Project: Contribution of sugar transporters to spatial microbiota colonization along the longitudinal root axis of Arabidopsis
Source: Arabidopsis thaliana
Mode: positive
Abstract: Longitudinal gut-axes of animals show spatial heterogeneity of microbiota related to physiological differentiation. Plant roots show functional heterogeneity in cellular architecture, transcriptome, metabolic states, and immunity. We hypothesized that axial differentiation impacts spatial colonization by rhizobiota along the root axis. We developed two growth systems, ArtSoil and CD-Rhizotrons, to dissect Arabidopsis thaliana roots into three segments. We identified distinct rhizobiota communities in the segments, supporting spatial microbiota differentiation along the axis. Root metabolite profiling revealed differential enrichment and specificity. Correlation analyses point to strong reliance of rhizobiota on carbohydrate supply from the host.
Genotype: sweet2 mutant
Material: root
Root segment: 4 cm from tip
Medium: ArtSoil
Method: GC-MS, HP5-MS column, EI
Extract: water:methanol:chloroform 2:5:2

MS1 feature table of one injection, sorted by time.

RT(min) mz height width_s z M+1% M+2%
14.60 335.1 5.3e3 3 - - -
14.60 158.0 4.8e3 2 - - -
14.60 246.1 4.7e3 2 - - -
14.60 242.1 4.2e3 2 - - -
14.60 288.1 4.0e3 2 - - -
14.60 186.1 4.0e3 2 - - -
14.60 175.0 3.9e3 3 - - -
14.60 260.0 3.4e3 1 - - -
14.60 85.0 3.4e3 3 - - -
14.60 257.0 3.1e3 2 - - -
14.60 200.0 3.1e3 2 - - -
14.60 302.1 3.0e3 2 - - -
14.60 70.0 3.0e3 3 - - -
14.60 216.1 2.9e3 2 - - -
14.60 289.1 2.6e3 2 - - -
14.60 145.0 2.2e3 3 - - -
14.60 199.0 2.2e3 2 - - -
14.60 141.0 2.2e3 2 - - -
14.60 214.0 2.1e3 2 - - -
14.60 314.0 1.8e3 2 - - -
14.60 285.1 1.6e3 2 - - -
14.60 170.0 1.5e3 3 - - -
14.60 213.0 1.3e3 2 - - -
14.60 290.0 1.2e3 2 - - -
14.60 89.0 6.5e3 3 - - -
14.60 263.1 5.5e3 2 - - -
14.60 231.1 3.7e3 3 - - -
14.60 198.0 2.3e3 2 - - -
14.60 329.1 2.3e3 2 - - -
14.60 142.0 2.2e3 4 - - -
14.60 291.1 2.0e3 3 - - -
14.60 156.0 1.8e3 3 - - -
14.60 161.0 1.5e3 2 - - -
14.60 270.0 1.5e3 2 - - -
14.60 265.0 1.2e3 3 - - -
14.60 84.0 5.5e3 3 - - -
14.60 232.0 1.7e3 3 - - -
14.60 268.9 1.6e3 2 - - -
14.60 256.0 1.2e3 2 - - -
14.60 350.1 1.2e3 2 - - -
14.61 264.1 2.2e3 3 - - -
14.61 376.1 1.2e3 3 - - -
14.61 364.2 7.9e3 2 - - -
14.61 114.0 5.4e3 3 - - -
14.61 278.1 4.6e3 2 - - -
14.61 554.2 1.5e3 2 1 45 -
14.61 279.0 2.1e3 2 1 26 -
14.64 403.2 3.7e3 2 - - -
14.64 503.2 3.4e3 2 1 40 28
14.64 404.1 1.7e3 2 - - -
14.65 319.1 6.2e3 2 1 36 21
14.65 160.0 2.6e3 2 - - -
14.66 299.1 1.4e3 2 - - -
14.67 303.1 2.2e3 2 - - -
14.70 295.1 3.7e3 2 1 32 13
14.74 87.0 6.7e3 2 - - -
14.74 80.0 2.7e3 8 - - -
14.74 314.0 1.7e3 2 - - -
14.74 273.1 1.5e3 2 - - -
14.74 181.0 1.4e3 2 - - -
14.74 199.0 1.2e3 2 - - -
14.75 82.0 8.3e3 2 - - -
14.75 88.0 7.5e3 2 - - -
14.75 188.1 6.6e3 2 - - -
14.75 126.0 6.1e3 3 - - -
14.75 151.0 6.0e3 2 - - -
14.75 84.0 5.9e3 3 - - -
14.75 200.0 5.7e3 2 - - -
14.75 71.1 5.0e3 2 - - -
14.75 61.0 4.6e3 3 1 7 -
14.75 155.0 4.5e3 2 - - -
14.75 168.0 4.4e3 2 - - -
14.75 67.0 4.4e3 3 - - -
14.75 198.1 3.6e3 2 - - -
14.75 196.0 3.6e3 2 - - -
14.75 171.0 3.5e3 3 - - -
14.75 111.0 3.5e3 2 - - -
14.75 360.1 3.0e3 2 1 37 29
14.75 140.0 2.8e3 2 - - -
14.75 422.2 2.8e3 2 - - -
14.75 350.1 2.7e3 2 - - -
14.75 110.0 2.5e3 2 - - -
14.75 182.0 2.2e3 2 - - -
14.75 81.0 2.0e3 3 - - -
14.75 314.1 1.8e3 3 - - -
14.75 253.0 1.7e3 3 - - -
14.75 348.1 1.7e3 2 - - -
14.75 255.0 1.6e3 2 - - -
14.75 329.0 1.6e3 2 - - -
14.75 138.0 1.5e3 2 - - -
14.75 153.0 1.5e3 3 - - -
14.75 407.1 1.3e3 2 - - -
14.75 125.0 1.3e3 2 - - -
14.75 524.3 1.2e3 2 - - -
14.75 195.0 1.2e3 3 - - -
14.75 402.1 1.2e3 3 - - -
14.75 268.1 1.1e4 2 - - -
14.75 270.1 1.0e4 2 - - -
14.75 265.1 9.9e3 2 - - -
14.75 174.0 9.3e3 2 - - -
